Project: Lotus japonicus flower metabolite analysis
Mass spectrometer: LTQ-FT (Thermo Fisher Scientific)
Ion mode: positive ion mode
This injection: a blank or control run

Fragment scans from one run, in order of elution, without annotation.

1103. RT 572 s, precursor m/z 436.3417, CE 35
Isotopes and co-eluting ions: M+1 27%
Mass	390.923
intensity	1.000

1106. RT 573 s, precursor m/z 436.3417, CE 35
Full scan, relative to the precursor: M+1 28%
Mass	390.943
intensity	1.000

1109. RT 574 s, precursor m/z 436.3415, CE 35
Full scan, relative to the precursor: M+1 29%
Mass	390.964
intensity	1.000

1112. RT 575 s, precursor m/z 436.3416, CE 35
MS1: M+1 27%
Mass	390.938
intensity	1.000

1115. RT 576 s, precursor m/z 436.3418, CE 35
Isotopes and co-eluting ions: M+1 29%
Mass	390.917
intensity	1.000

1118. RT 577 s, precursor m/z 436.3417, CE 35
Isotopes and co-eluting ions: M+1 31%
Mass	390.969
intensity	1.000

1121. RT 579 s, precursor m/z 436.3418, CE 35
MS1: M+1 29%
Mass	390.967
intensity	1.000

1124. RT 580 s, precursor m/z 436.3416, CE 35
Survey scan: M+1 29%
Mass	390.952
intensity	1.000

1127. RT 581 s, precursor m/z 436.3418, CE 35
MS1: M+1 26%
Mass	390.947
intensity	1.000

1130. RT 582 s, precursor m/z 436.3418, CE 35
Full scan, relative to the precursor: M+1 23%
Mass	390.966
intensity	1.000

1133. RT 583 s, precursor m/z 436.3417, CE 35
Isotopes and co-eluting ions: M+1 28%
Mass	390.951
intensity	1.000

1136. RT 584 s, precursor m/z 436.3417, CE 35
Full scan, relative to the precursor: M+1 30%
Mass	390.945
intensity	1.000
